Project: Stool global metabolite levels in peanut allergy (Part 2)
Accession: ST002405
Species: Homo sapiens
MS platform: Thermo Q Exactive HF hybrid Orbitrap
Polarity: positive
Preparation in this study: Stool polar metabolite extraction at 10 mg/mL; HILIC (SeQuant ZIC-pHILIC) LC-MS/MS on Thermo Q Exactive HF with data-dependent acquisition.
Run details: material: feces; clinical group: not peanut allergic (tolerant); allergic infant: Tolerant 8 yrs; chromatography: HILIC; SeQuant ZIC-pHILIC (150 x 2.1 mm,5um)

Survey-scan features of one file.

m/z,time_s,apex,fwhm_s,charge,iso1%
238.1083,426,2.9e5,14,-,-
171.1496,426,2.9e5,26,-,-
264.1452,426,2.7e5,22,-,-
260.1122,426,2.4e5,22,-,-
256.1385,426,2.2e5,11,-,-
201.0873,426,2.1e5,11,-,-
258.1326,426,2.1e5,34,-,-
238.0822,426,2.0e5,20,-,-
138.0428,426,1.9e5,8,-,-
267.0952,426,1.8e5,25,-,-
369.1645,426,1.8e5,8,-,-
420.1780,426,1.5e5,8,-,-
206.1021,428,4.6e5,19,-,-
237.0859,428,3.9e5,19,-,-
303.1270,428,3.8e5,14,-,-
332.1148,428,3.4e5,11,-,-
253.1193,428,3.4e5,26,-,-
262.1272,428,3.4e5,9,-,-
258.1348,428,3.3e5,27,-,-
286.1410,428,3.2e5,33,-,-
273.1456,428,3.1e5,41,-,-
258.0977,428,3.1e5,6,-,-
243.1328,428,2.7e5,22,-,-
193.0973,428,2.6e5,17,-,-
159.0962,428,2.5e5,10,-,-
333.1934,428,2.1e5,23,-,-
218.1390,428,2.1e5,13,-,-
222.0798,428,1.9e5,11,-,-
247.1287,428,1.9e5,14,-,-
317.1718,428,1.9e5,19,-,-
196.0575,428,1.7e5,16,-,-
155.0816,428,1.7e5,20,-,-
232.1374,428,1.6e5,6,-,-
282.1453,428,1.6e5,24,-,-
272.1489,428,1.6e5,18,-,-
159.1132,428,1.5e5,32,-,-
204.1238,430,6.4e5,26,-,-
262.1657,430,5.8e5,14,-,-
206.1030,430,5.4e5,15,-,-
215.1398,430,4.3e5,30,-,-
216.0876,430,4.1e5,11,-,-
104.0711,430,3.9e5,12,-,-
253.1171,430,3.4e5,31,-,-
338.1519,430,2.7e5,21,-,-
254.1226,430,2.6e5,23,-,-
174.1174,430,2.3e5,17,-,-
200.1281,430,2.3e5,16,-,-
195.1232,430,2.2e5,18,-,-
283.1273,430,2.2e5,20,-,-
177.0661,430,2.0e5,8,-,-
276.1455,430,2.0e5,12,-,-
251.1023,430,1.9e5,6,-,-
242.1134,430,1.7e5,11,-,-
280.1386,430,1.7e5,22,-,-
311.1589,430,1.6e5,38,-,-
221.0925,430,1.6e5,7,-,-
252.1334,430,1.3e5,12,-,-
218.1030,431,5.6e5,28,-,-
253.1304,431,5.2e5,28,-,-
213.1240,431,5.0e5,19,-,-
262.1636,431,4.5e5,32,-,-
199.1082,431,4.1e5,14,-,-
198.1127,431,3.7e5,16,-,-
197.0926,431,3.6e5,14,-,-
316.1670,431,3.0e5,17,-,-
138.0432,431,2.9e5,10,-,-
180.1365,431,2.8e5,13,-,-
271.1664,431,2.6e5,13,-,-
196.0587,431,2.5e5,16,-,-
276.1427,431,2.4e5,8,-,-
180.0656,431,2.3e5,27,-,-
234.0975,431,2.2e5,21,-,-
154.0727,431,2.1e5,17,-,-
214.1183,431,2.0e5,19,-,-
297.1458,431,1.7e5,16,-,-
236.1845,431,1.6e5,34,-,-
226.1190,431,1.6e5,17,-,-
314.1223,431,1.6e5,32,-,-
121.0320,431,1.6e5,17,-,-
320.1981,431,1.6e5,6,-,-
237.1229,431,1.6e5,20,-,-
252.1241,431,1.5e5,8,-,-
169.0609,431,1.5e5,16,-,-
327.1539,431,1.4e5,27,-,-
103.1235,431,1.3e5,65,-,-
279.1351,431,1.3e5,18,-,-
166.1260,433,6.6e5,5,-,-
253.1285,433,5.8e5,26,-,-
237.0877,433,3.0e5,19,-,-
271.1640,433,2.9e5,14,-,-
190.0980,433,2.8e5,8,-,-
316.1703,433,2.5e5,16,-,-
98.0971,433,2.0e5,6,-,-
137.0176,433,1.9e5,12,-,-
257.1145,433,1.7e5,22,-,-
146.9808,433,1.6e5,17,-,-
341.1707,433,1.5e5,37,-,-
211.1086,433,1.5e5,20,-,-
285.1446,433,1.4e5,37,-,-
403.2539,433,1.3e5,19,-,-
153.0662,433,1.3e5,10,-,-
202.1189,433,1.3e5,19,-,-
202.1079,434,2.9e5,9,-,-
279.1692,434,2.4e5,28,-,-
137.0163,434,2.2e5,12,-,-
274.1297,434,1.7e5,28,-,-
188.1112,434,1.6e5,24,-,-
236.1141,434,1.4e5,14,-,-
171.0767,436,8.8e5,22,-,-
114.0556,436,2.6e5,8,-,-
243.0755,436,2.4e5,29,-,-
213.1242,436,2.3e5,17,-,-
202.0708,436,2.0e5,21,-,-
165.0664,436,1.8e5,11,-,-
201.0873,436,1.4e5,11,-,-
243.0976,436,1.3e5,33,-,-
227.1276,436,1.3e5,23,-,-
245.1123,438,8.6e5,31,1,15
112.0510,438,7.4e5,14,-,-
172.0971,438,6.4e5,22,-,-
196.0969,438,4.8e5,16,-,-
138.0190,438,3.6e5,22,-,-
128.0711,438,3.4e5,16,-,-
210.1134,438,3.2e5,32,-,-
184.0607,438,3.0e5,21,-,-
204.0871,438,2.8e5,19,-,-
228.0988,438,2.8e5,14,-,-
202.0717,438,2.1e5,13,-,-
246.1348,438,1.9e5,18,-,-
139.0225,438,1.8e5,6,-,-
324.1307,438,1.7e5,17,-,-
412.1852,438,1.4e5,23,-,-
286.1299,438,1.4e5,16,-,-
152.0463,438,1.4e5,10,-,-
209.1174,438,1.4e5,16,-,-
186.1127,439,5.1e5,21,-,-
144.9825,439,2.6e5,28,-,-
228.0975,439,2.6e5,20,-,-
243.0776,439,2.4e5,22,-,-
242.1144,439,2.1e5,16,-,-
142.0503,439,2.1e5,14,-,-
242.1031,439,1.7e5,17,-,-
178.0713,439,1.5e5,16,-,-
104.0712,441,4.1e5,20,-,-
214.1194,441,2.1e5,11,-,-
121.0324,441,2.0e5,12,-,-
182.0453,441,1.5e5,20,-,-
310.1382,441,1.5e5,14,-,-
198.0763,442,8.5e5,38,-,-
411.1859,442,6.3e5,28,1,23
240.1238,442,5.7e5,24,-,-
196.0971,442,5.5e5,14,-,-
272.1114,442,4.5e5,77,-,-
279.1716,442,2.3e5,20,-,-
228.1418,442,1.8e5,10,-,-
189.0195,442,1.7e5,16,-,-
174.0223,442,1.5e5,10,-,-
163.1334,442,1.3e5,9,-,-
411.1815,444,7.0e5,23,1,21
389.1998,444,6.9e5,22,-,-
132.1285,444,6.2e5,9,-,-
282.1185,444,6.2e5,19,-,-
276.1087,444,5.9e5,7,-,-
111.0445,444,5.3e5,15,-,-
256.1302,444,5.3e5,17,-,-
156.0771,444,5.1e5,19,-,-
194.0814,444,3.9e5,22,-,-
268.1389,444,3.8e5,9,-,-
309.1820,444,2.8e5,19,-,-
204.0874,444,2.2e5,8,-,-
139.0981,444,1.7e5,11,-,-
372.2216,444,1.3e5,25,-,-
210.1336,444,1.3e5,17,-,-
268.1414,446,2.6e5,13,-,-
194.0829,446,2.2e5,12,-,-
290.1246,446,1.9e5,17,-,-
389.2035,447,5.7e5,23,1,26
282.1206,447,4.2e5,11,-,-
406.2261,447,4.0e5,25,1,32
205.1189,447,3.1e5,6,-,-
305.1718,447,2.8e5,32,-,-
184.0611,447,2.4e5,4,-,-
380.1796,447,2.3e5,18,-,-
203.1024,447,1.8e5,23,-,-
342.1374,447,1.6e5,15,-,-
325.1381,447,1.6e5,17,-,-
295.1638,447,1.4e5,12,-,-
256.1280,448,7.3e5,15,-,-
162.0584,448,6.8e5,12,-,-
305.1694,448,4.6e5,17,-,-
406.2302,448,4.3e5,27,1,30
309.1792,448,3.9e5,17,1,34
298.1297,448,3.8e5,12,-,-
257.1507,448,3.5e5,22,-,-
218.1576,448,3.1e5,16,-,-
118.0869,448,2.4e5,16,-,-
324.1274,448,1.9e5,28,-,-
213.0991,448,1.9e5,6,-,-
159.0847,448,1.7e5,17,-,-
446.2573,448,1.7e5,9,-,-
241.1171,448,1.7e5,14,-,-
261.1454,448,1.6e5,7,-,-
300.3379,448,1.6e5,9,-,-
281.1509,448,1.6e5,11,-,-
260.1499,448,1.5e5,17,-,-
200.1284,448,1.5e5,12,-,-
206.1027,450,5.2e5,16,-,-
272.1138,450,4.0e5,41,-,-
307.1846,450,3.9e5,14,-,-
223.0703,450,3.6e5,17,-,-
244.1281,450,2.5e5,25,-,-
234.1344,450,2.2e5,25,-,-
303.1535,450,2.2e5,33,-,-
210.0768,450,2.2e5,9,-,-
485.2178,450,2.0e5,15,-,-
520.2943,450,1.9e5,12,-,-
463.2395,450,1.9e5,24,-,-
255.0970,450,1.8e5,14,-,-
118.0502,450,1.8e5,11,-,-
218.1588,450,1.7e5,12,-,-
283.1302,450,1.5e5,29,-,-
212.0382,450,1.4e5,19,-,-
270.1174,450,1.4e5,6,-,-
231.1348,451,6.2e5,17,-,-
307.1876,451,5.3e5,12,-,-
270.1435,451,5.0e5,20,-,-
270.1458,451,4.0e5,19,-,-
333.1642,451,2.9e5,28,-,-
255.1326,451,2.9e5,26,-,-
132.4355,451,2.8e5,13,-,-
254.1013,451,2.2e5,43,-,-
446.2615,451,2.1e5,12,-,-
271.1272,451,2.1e5,11,-,-
126.0552,451,1.8e5,20,-,-
135.1096,451,1.8e5,9,-,-
480.2677,451,1.5e5,14,-,-
126.0666,451,1.4e5,10,-,-
132.1176,453,8.2e5,43,-,-
162.0587,453,5.6e5,10,-,-
132.0854,453,5.1e5,14,-,-
223.0720,453,4.8e5,19,-,-
370.2056,453,3.9e5,16,-,-
131.7700,453,3.6e5,21,-,-
376.2313,453,3.4e5,19,-,-
275.1699,453,2.9e5,23,-,-
275.1953,453,2.7e5,12,-,-
520.2992,453,2.5e5,14,-,-
244.1304,453,2.5e5,28,-,-
240.0968,453,2.4e5,14,-,-
360.2146,453,2.4e5,9,-,-
222.1333,453,2.2e5,14,-,-
253.1549,453,2.1e5,32,-,-
228.0871,453,2.1e5,23,-,-
463.2361,453,1.8e5,8,-,-
187.0846,453,1.7e5,13,-,-
129.0660,453,1.7e5,6,-,-
231.1335,455,7.5e5,25,-,-
217.0964,455,5.3e5,22,-,-
213.0877,455,3.9e5,35,-,-
132.1201,455,3.4e5,10,-,-
197.0924,455,3.3e5,25,-,-
203.1032,455,3.0e5,19,-,-
372.1781,455,2.7e5,19,-,-
239.1133,455,2.1e5,21,-,-
186.0415,455,2.0e5,10,-,-
186.1327,455,1.9e5,14,-,-
377.1910,455,1.9e5,8,-,-
181.0971,455,1.8e5,13,-,-
372.1749,456,4.8e5,14,-,-
376.2348,456,4.1e5,13,-,-
138.1159,456,4.0e5,15,-,-
289.1406,456,3.4e5,17,-,-
378.2469,456,3.1e5,15,-,-
131.7417,458,9.1e5,13,-,-
138.0551,458,7.1e5,17,-,-
86.0826,458,4.2e5,16,-,-
275.1722,458,3.0e5,17,-,-
263.1979,458,2.3e5,10,-,-
440.2115,458,2.3e5,6,-,-
405.1855,458,2.2e5,8,-,-
159.0655,458,1.9e5,15,-,-
92.1108,459,5.6e5,16,-,-
426.2141,459,5.4e5,15,-,-
131.7432,459,4.6e5,23,-,-
277.1095,459,4.6e5,10,-,-
132.4626,459,4.2e5,45,-,-
200.0911,459,3.9e5,15,-,-
189.1233,459,3.9e5,13,-,-
333.1665,459,3.8e5,12,-,-
222.1342,459,3.3e5,12,-,-
116.0708,459,3.1e5,15,-,-
178.1076,459,2.7e5,29,-,-
480.2631,459,2.5e5,21,-,-
261.0929,459,2.4e5,10,-,-
225.1240,459,2.2e5,7,-,-
378.2508,459,2.2e5,12,-,-
77.9368,459,2.2e5,6,-,-
209.1276,459,2.1e5,10,-,-
107.8709,459,1.8e5,6,-,-
132.1567,461,6.8e5,23,-,-
267.1325,461,6.3e5,17,-,-
132.0470,461,6.2e5,19,-,-
157.0606,461,4.3e5,8,-,-
256.1381,461,3.7e5,8,-,-
370.2090,461,3.5e5,17,-,-
210.0755,461,3.3e5,7,-,-
198.1120,461,3.1e5,10,-,-
609.2124,461,2.8e5,10,-,-
259.0936,461,1.9e5,17,-,-
132.0865,463,7.4e5,9,-,-
230.1146,463,6.3e5,18,-,-
142.0862,463,4.8e5,23,-,-
275.1974,463,3.7e5,8,-,-
129.0550,463,3.0e5,12,-,-
523.1530,463,2.7e5,8,-,-
267.0989,463,2.7e5,9,-,-
155.0818,463,2.5e5,18,-,-
188.0920,464,6.5e5,20,-,-
137.0270,464,6.1e5,5,-,-
141.0492,464,5.1e5,17,-,-
141.0050,464,5.1e5,14,-,-
267.1350,464,4.9e5,18,-,-
261.1431,464,4.8e5,22,-,-
254.1025,464,3.0e5,25,-,-
261.0950,464,2.9e5,9,-,-
485.2225,464,2.8e5,18,-,-
216.1058,464,2.8e5,20,-,-
237.0851,464,2.7e5,12,-,-
208.0962,464,2.5e5,9,-,-
285.1097,464,1.9e5,12,-,-
438.1972,464,1.4e5,18,-,-
107.8768,464,1.3e5,25,-,-
81.0452,466,8.8e5,10,-,-
227.1096,466,7.2e5,17,-,-
204.0868,466,7.2e5,5,-,-
122.0717,466,6.5e5,15,-,-
186.1126,466,5.4e5,10,-,-
218.1031,466,5.2e5,17,-,-
141.1269,466,5.1e5,12,-,-
232.1300,466,4.9e5,33,-,-
134.0603,466,3.8e5,17,-,-
285.1073,466,3.6e5,9,-,-
206.0447,466,3.5e5,7,-,-
254.1120,466,3.4e5,23,-,-
294.1536,466,3.1e5,18,-,-
292.1401,466,3.0e5,19,-,-
107.8792,466,2.3e5,12,-,-
363.1748,466,1.6e5,12,-,-
77.9420,466,1.3e5,15,-,-
180.0659,466,1.3e5,25,-,-
70.6953,466,1.3e5,24,-,-
141.4646,468,5.5e5,15,-,-
175.1076,468,5.4e5,7,-,-
270.1439,468,4.7e5,14,-,-
289.1169,468,3.9e5,11,-,-
189.1240,468,3.7e5,9,-,-
287.1233,468,3.6e5,56,-,-
348.1426,468,3.4e5,9,-,-
260.1609,468,3.1e5,15,-,-
308.1318,468,2.8e5,17,-,-
258.2051,468,2.8e5,19,-,-
204.1231,468,2.6e5,13,-,-
96.2211,468,2.1e5,15,-,-
211.1177,468,1.9e5,13,-,-
77.9404,468,1.9e5,22,-,-
192.1232,468,1.4e5,27,-,-
174.0956,470,7.7e5,17,-,-
140.6685,470,6.5e5,15,-,-
141.1261,470,5.9e5,12,-,-
114.0918,470,5.7e5,10,-,-
206.1030,470,5.4e5,12,-,-
232.1281,470,4.9e5,14,-,-
216.0873,470,4.8e5,17,-,-
243.1328,470,4.5e5,7,-,-
184.0973,470,4.0e5,17,-,-
261.1454,470,4.0e5,22,-,-
294.1557,470,3.9e5,17,-,-
267.0959,470,3.4e5,12,-,-
224.0919,470,3.3e5,12,-,-
140.6995,470,3.2e5,7,-,-
123.0802,470,2.7e5,14,-,-
290.1220,470,2.5e5,12,-,-
140.0345,470,2.5e5,16,-,-
194.1024,470,1.4e5,22,-,-
70.6963,470,1.4e5,25,-,-
253.1556,470,1.3e5,26,-,-
141.0828,471,5.6e5,14,-,-
300.3375,471,3.7e5,19,-,-
116.0711,471,3.5e5,10,-,-
227.1023,471,3.2e5,25,-,-
255.1351,471,3.1e5,17,-,-
152.0710,471,3.1e5,11,-,-
232.0811,471,2.9e5,19,-,-
283.1274,471,2.9e5,20,-,-
123.0305,471,2.6e5,14,-,-
342.1383,471,2.5e5,9,-,-
131.0834,471,2.1e5,10,-,-
86.3613,471,1.9e5,28,-,-
96.2244,471,1.5e5,20,-,-
130.0593,473,5.6e5,17,-,-
